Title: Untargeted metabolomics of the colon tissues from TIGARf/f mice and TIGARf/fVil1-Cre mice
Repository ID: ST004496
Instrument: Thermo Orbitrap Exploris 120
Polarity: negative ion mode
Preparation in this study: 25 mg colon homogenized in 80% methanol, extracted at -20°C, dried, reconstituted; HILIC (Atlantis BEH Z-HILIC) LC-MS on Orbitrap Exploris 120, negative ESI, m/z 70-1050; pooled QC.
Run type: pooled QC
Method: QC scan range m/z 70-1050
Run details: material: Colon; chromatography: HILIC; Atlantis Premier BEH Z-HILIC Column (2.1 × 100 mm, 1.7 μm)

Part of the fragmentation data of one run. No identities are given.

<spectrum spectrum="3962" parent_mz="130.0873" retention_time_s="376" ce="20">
<x>61.988 130.087</x>
<int>122 999</int>
</spectrum>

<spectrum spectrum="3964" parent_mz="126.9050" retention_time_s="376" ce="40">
<x>52.425 59.014 65.681 101.148 103.702 126.905</x>
<int>24 39 28 36 23 999</int>
</spectrum>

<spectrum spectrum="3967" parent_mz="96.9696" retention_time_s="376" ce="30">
<x>78.959 96.970</x>
<int>999 769</int>
</spectrum>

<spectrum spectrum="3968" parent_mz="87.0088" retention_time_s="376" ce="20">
<x>71.957 87.009</x>
<int>328 999</int>
</spectrum>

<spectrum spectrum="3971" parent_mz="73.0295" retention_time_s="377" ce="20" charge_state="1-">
<x>56.893</x>
<int>999</int>
</spectrum>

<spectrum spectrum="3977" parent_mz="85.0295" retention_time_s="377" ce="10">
<x>57.993 85.029</x>
<int>520 999</int>
</spectrum>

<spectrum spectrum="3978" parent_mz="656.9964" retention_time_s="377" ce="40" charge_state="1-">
<x>59.014 141.017 161.210 201.072 202.079 203.088 204.923 246.982 328.986 348.997 410.987 457.557</x>
<int>185 289 45 534 999 975 49 396 230 43 125 41</int>
</spectrum>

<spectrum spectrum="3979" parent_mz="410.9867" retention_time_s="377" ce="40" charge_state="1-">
<x>59.014 94.986 108.981 141.017 201.072 202.079 203.052 203.087 246.981 328.985</x>
<int>492 50 43 359 560 999 43 994 522 88</int>
</spectrum>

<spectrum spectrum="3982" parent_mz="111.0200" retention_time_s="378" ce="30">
<x>69.011 111.020</x>
<int>88 999</int>
</spectrum>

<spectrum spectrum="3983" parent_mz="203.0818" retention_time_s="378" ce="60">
<x>59.014 201.072</x>
<int>999 771</int>
</spectrum>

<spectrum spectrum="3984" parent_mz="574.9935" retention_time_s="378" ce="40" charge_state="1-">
<x>50.946 51.931 59.014 103.867 141.017 201.072 202.079 203.087 227.194 246.982 308.332 328.986</x>
<int>37 41 310 38 271 540 989 999 45 319 48 298</int>
</spectrum>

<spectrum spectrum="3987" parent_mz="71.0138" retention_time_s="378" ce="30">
<x>55.483 71.014</x>
<int>164 999</int>
</spectrum>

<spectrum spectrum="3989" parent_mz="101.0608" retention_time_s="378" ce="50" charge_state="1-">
<x>61.989 81.973 93.651</x>
<int>999 248 249</int>
</spectrum>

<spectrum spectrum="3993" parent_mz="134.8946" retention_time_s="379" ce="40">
<x>66.010 92.025 93.021 99.926 108.032 134.895</x>
<int>357 66 155 57 165 999</int>
</spectrum>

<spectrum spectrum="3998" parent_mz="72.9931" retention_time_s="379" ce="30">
<x>50.663 72.993</x>
<int>161 999</int>
</spectrum>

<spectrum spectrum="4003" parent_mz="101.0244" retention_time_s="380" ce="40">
<x>51.451 53.322 56.835 79.522 98.164</x>
<int>864 736 773 999 788</int>
</spectrum>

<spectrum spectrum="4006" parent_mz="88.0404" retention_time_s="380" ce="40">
<x>72.046 72.473 88.040</x>
<int>34 33 999</int>
</spectrum>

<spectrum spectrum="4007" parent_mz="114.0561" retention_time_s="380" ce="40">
<x>54.163 70.380 114.056</x>
<int>88 99 999</int>
</spectrum>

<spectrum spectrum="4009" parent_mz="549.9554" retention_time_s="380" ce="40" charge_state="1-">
<x>65.984 78.959 96.970 98.087 134.047 198.905 201.071 202.079 203.087 211.001 294.937 300.852 312.952 315.951 346.054 363.208 429.994 531.946</x>
<int>39 729 82 39 199 207 533 929 999 161 71 168 76 48 65 41 369 52</int>
</spectrum>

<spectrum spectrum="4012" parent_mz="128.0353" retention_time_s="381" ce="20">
<x>99.994 128.036</x>
<int>43 999</int>
</spectrum>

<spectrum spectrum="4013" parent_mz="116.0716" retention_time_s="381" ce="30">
<x>99.926 116.071</x>
<int>490 999</int>
</spectrum>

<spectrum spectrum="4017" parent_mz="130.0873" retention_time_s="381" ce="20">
<x>61.989 130.087</x>
<int>135 999</int>
</spectrum>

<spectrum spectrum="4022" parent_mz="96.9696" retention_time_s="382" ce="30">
<x>73.878 78.959 96.970</x>
<int>105 999 499</int>
</spectrum>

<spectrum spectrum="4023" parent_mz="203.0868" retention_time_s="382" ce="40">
<x>59.014 201.071 203.087</x>
<int>612 558 999</int>
</spectrum>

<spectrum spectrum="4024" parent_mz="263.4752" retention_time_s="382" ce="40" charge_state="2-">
<x>56.484 59.014 66.615 78.354 78.959 122.261 134.048 139.219 141.018 201.072 202.079 203.087 260.863 278.873 410.908</x>
<int>43 175 43 43 185 42 608 51 81 671 991 999 44 270 54</int>
</spectrum>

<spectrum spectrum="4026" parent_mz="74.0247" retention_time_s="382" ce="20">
<x>53.099 56.587 74.025</x>
<int>30 28 999</int>
</spectrum>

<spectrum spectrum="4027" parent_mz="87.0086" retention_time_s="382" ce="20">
<x>50.668 87.009</x>
<int>256 999</int>
</spectrum>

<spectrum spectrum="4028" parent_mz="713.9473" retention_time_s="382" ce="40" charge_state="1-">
<x>78.959 134.047 158.002 201.071 202.079 202.103 203.087 244.159 322.849 340.848 344.827 451.094 593.914 653.924 702.001</x>
<int>283 280 43 539 995 63 999 43 47 72 57 46 152 124 50</int>
</spectrum>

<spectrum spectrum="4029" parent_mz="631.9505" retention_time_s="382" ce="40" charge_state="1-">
<x>78.959 134.048 198.906 201.071 202.079 203.088 249.149 300.853 322.849 340.848 358.857 408.808 432.395 436.877 470.518 549.954 571.926</x>
<int>409 187 76 497 999 861 39 69 148 96 51 41 38 118 42 41 457</int>
</spectrum>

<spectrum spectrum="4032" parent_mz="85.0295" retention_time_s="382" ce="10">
<x>57.993 85.029</x>
<int>502 999</int>
</spectrum>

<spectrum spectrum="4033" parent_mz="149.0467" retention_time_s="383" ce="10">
<x>61.989 63.992 149.047</x>
<int>878 962 999</int>
</spectrum>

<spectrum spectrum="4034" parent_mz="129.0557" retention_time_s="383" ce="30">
<x>108.307 129.056</x>
<int>836 999</int>
</spectrum>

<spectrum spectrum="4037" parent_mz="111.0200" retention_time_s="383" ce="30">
<x>107.059 111.020</x>
<int>76 999</int>
</spectrum>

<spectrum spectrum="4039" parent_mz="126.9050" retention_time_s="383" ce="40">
<x>59.014 126.905</x>
<int>25 999</int>
</spectrum>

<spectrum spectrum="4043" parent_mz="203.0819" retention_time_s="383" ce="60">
<x>59.014 135.874 201.071</x>
<int>889 66 999</int>
</spectrum>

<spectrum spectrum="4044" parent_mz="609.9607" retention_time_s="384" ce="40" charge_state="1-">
<x>59.937 122.137 134.047 198.904 201.071 202.055 202.079 203.087 300.854 549.939 606.903</x>
<int>38 49 49 89 535 86 999 842 121 180 56</int>
</spectrum>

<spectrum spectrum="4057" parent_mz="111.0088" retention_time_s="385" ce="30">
<x>111.000 111.009 111.020 111.030</x>
<int>120 201 999 160</int>
</spectrum>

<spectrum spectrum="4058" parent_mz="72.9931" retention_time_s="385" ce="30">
<x>55.318 72.993</x>
<int>158 999</int>
</spectrum>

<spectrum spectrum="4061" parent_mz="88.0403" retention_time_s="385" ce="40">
<x>79.041 88.041</x>
<int>28 999</int>
</spectrum>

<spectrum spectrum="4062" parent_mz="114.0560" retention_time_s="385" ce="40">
<x>59.870 68.160 105.007 114.056</x>
<int>129 130 128 999</int>
</spectrum>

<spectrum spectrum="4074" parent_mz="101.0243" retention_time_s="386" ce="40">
<x>100.946 101.061</x>
<int>389 999</int>
</spectrum>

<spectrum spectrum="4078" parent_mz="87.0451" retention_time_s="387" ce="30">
<x>50.087 69.605 87.045</x>
<int>537 430 999</int>
</spectrum>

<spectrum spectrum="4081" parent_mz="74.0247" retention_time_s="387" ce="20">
<x>74.025</x>
<int>999</int>
</spectrum>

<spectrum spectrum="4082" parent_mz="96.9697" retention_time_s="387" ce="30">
<x>78.959 96.970</x>
<int>999 459</int>
</spectrum>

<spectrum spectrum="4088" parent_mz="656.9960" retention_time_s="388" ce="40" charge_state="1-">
<x>59.014 91.958 141.017 201.071 202.079 202.978 203.052 203.087 246.982 328.986 410.990 569.362</x>
<int>134 36 184 522 999 35 32 945 264 194 148 37</int>
</spectrum>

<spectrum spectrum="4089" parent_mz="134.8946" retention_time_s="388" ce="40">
<x>55.008 66.010 92.025 93.021 99.926 103.104 108.032 134.895</x>
<int>23 357 96 189 55 27 241 999</int>
</spectrum>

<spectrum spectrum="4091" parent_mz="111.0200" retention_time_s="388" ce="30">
<x>67.297 77.606 111.020</x>
<int>90 91 999</int>
</spectrum>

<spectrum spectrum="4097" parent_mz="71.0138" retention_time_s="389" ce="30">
<x>51.219 71.014</x>
<int>158 999</int>
</spectrum>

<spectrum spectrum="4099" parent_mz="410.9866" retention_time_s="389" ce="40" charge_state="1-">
<x>59.014 83.038 141.017 201.072 202.079 203.087 246.982 291.230 328.985</x>
<int>311 33 293 390 999 956 389 41 54</int>
</spectrum>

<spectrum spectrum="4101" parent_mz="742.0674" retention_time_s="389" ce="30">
<x>61.989 134.915 143.991 192.022 201.072 202.079 203.087 331.959 620.021</x>
<int>79 35 42 33 547 931 999 55 38</int>
</spectrum>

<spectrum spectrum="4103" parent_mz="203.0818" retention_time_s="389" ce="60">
<x>59.014 201.071</x>
<int>710 999</int>
</spectrum>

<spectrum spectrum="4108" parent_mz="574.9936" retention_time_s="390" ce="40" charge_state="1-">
<x>59.014 141.017 201.071 202.079 203.088 221.174 246.981 328.985 410.993</x>
<int>157 173 546 831 999 33 291 217 56</int>
</spectrum>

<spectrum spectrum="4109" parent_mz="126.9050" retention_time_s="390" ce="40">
<x>50.332 63.253 126.905</x>
<int>27 26 999</int>
</spectrum>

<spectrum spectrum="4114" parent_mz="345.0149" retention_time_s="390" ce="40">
<x>59.014 68.917 99.007 141.017 201.072 202.056 202.079 202.979 203.087 317.778</x>
<int>247 30 41 225 519 64 885 44 999 33</int>
</spectrum>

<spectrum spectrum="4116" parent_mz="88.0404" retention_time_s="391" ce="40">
<x>62.386 62.543 88.040</x>
<int>35 41 999</int>
</spectrum>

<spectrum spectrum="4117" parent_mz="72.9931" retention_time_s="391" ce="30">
<x>67.830 72.993</x>
<int>160 999</int>
</spectrum>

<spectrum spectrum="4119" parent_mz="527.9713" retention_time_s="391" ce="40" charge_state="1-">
<x>61.989 78.959 86.034 134.048 158.926 201.072 202.079 202.979 203.087 278.872 429.993 527.964</x>
<int>48 182 41 78 132 601 999 55 939 73 156 82</int>
</spectrum>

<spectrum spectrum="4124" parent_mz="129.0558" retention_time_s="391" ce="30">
<x>54.940 129.055</x>
<int>724 999</int>
</spectrum>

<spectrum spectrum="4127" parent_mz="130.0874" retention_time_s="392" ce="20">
<x>61.989 130.087</x>
<int>132 999</int>
</spectrum>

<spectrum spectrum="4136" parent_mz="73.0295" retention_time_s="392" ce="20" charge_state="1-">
<x>58.816 70.987</x>
<int>999 791</int>
</spectrum>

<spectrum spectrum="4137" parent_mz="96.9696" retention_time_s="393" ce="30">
<x>78.959 78.967 96.970</x>
<int>999 321 499</int>
</spectrum>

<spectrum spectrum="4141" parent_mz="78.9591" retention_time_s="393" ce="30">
<x>52.652 58.333 76.683 78.959</x>
<int>112 104 109 999</int>
</spectrum>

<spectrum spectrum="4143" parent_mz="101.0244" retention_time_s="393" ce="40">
<x>63.331</x>
<int>999</int>
</spectrum>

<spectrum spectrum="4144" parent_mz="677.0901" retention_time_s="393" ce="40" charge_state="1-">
<x>128.036 150.017 167.044 181.060 193.060 201.071 202.079 203.087 207.039 221.055 236.065 238.082 250.080 294.070 326.043 328.059 532.673 677.089</x>
<int>129 223 295 128 153 523 999 961 123 60 268 112 76 157 467 532 40 316</int>
</spectrum>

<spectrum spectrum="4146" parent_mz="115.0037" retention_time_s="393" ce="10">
<x>71.014 115.004</x>
<int>999 519</int>
</spectrum>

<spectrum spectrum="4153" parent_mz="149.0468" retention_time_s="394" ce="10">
<x>61.989 63.993 64.016 112.969 126.001 149.047</x>
<int>763 610 162 158 156 999</int>
</spectrum>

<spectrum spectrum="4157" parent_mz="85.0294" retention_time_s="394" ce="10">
<x>57.994 85.029</x>
<int>747 999</int>
</spectrum>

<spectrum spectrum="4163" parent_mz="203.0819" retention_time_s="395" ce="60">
<x>59.014 72.029 81.887 201.071</x>
<int>735 79 86 999</int>
</spectrum>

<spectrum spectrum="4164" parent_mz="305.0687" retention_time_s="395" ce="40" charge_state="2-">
<x>58.030 59.014 74.025 86.025 99.056 100.004 128.035 141.017 143.046 146.045 160.008 179.046 201.071 202.079 203.087 210.089 254.077 272.089</x>
<int>188 426 345 110 306 95 998 299 999 99 98 225 430 887 767 208 162 420</int>
</spectrum>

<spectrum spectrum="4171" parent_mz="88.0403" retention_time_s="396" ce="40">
<x>68.511 73.337 88.040</x>
<int>28 38 999</int>
</spectrum>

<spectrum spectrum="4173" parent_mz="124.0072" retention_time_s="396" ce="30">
<x>53.943 124.007</x>
<int>375 999</int>
</spectrum>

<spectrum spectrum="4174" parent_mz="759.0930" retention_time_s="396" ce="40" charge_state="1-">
<x>128.035 150.018 167.044 181.060 193.059 201.071 202.079 203.088 225.033 236.064 294.071 316.053 326.044 328.057 348.023 633.115 665.090 677.098</x>
<int>86 82 88 49 63 510 999 891 89 89 50 49 88 92 78 85 95 92</int>
</spectrum>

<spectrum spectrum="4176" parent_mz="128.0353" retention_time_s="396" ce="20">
<x>127.897 128.035 128.073</x>
<int>44 999 28</int>
</spectrum>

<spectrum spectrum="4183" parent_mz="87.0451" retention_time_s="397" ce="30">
<x>53.865 87.045</x>
<int>601 999</int>
</spectrum>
